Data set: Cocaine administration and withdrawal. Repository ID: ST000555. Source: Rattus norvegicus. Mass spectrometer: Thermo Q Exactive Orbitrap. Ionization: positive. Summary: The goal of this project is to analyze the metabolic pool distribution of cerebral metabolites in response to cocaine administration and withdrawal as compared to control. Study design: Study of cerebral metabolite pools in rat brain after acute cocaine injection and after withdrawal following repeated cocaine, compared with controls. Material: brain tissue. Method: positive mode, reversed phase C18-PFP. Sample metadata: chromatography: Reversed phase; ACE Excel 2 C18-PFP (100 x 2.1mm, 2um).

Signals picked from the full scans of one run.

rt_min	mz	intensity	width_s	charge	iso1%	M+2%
4.42	993.9	3.1e4	5	-	-	-
4.42	787.8	3.1e4	6	-	-	-
4.42	970.9	1.0e5	3	1	47	-
4.42	200.9	8.6e4	33	-	-	-
4.42	850.4	7.7e4	5	-	-	-
4.42	485.0	7.0e4	2	-	-	-
4.42	634.7	4.9e4	2	-	-	-
4.42	981.7	4.4e4	7	-	-	-
4.42	642.3	3.6e4	2	-	-	-
4.42	978.5	3.1e4	6	-	-	-
4.43	640.6	7.7e4	2	-	-	-
4.43	942.0	4.9e4	2	-	-	-
4.43	218.2	4.3e4	7	-	-	-
4.43	94.6	3.4e4	4	-	-	-
4.44	886.4	7.3e4	2	-	-	-
4.44	497.1	6.9e4	1	-	-	-
4.44	290.2	5.7e4	2	-	-	-
4.44	881.9	5.1e4	2	-	-	-
4.44	206.9	4.7e4	24	-	-	-
4.44	643.9	4.6e4	2	-	-	-
4.44	491.6	4.2e4	1	1	44	-
4.44	954.5	3.6e4	2	-	-	-
4.44	649.5	3.2e4	2	-	-	-
4.44	291.1	3.0e4	4	-	-	-
4.44	864.4	4.1e4	2	-	-	-
4.44	479.1	3.6e4	3	-	-	-
4.44	860.3	3.5e4	3	-	-	-
4.44	842.9	3.3e4	3	-	-	-
4.45	932.7	6.2e4	2	-	-	-
4.45	883.5	4.6e4	3	-	-	-
4.45	498.3	4.0e4	3	-	-	-
4.45	974.8	3.8e4	3	-	-	-
4.45	658.5	3.4e4	2	-	-	-
4.45	959.1	2.9e4	2	-	-	-
4.45	783.3	2.8e4	3	-	-	-
4.46	871.7	7.1e4	2	-	-	-
4.46	669.9	6.1e4	2	1	20	-
4.46	946.0	5.8e4	2	-	-	-
4.46	873.1	5.6e4	3	-	-	-
4.46	506.9	5.4e4	2	1	26	-
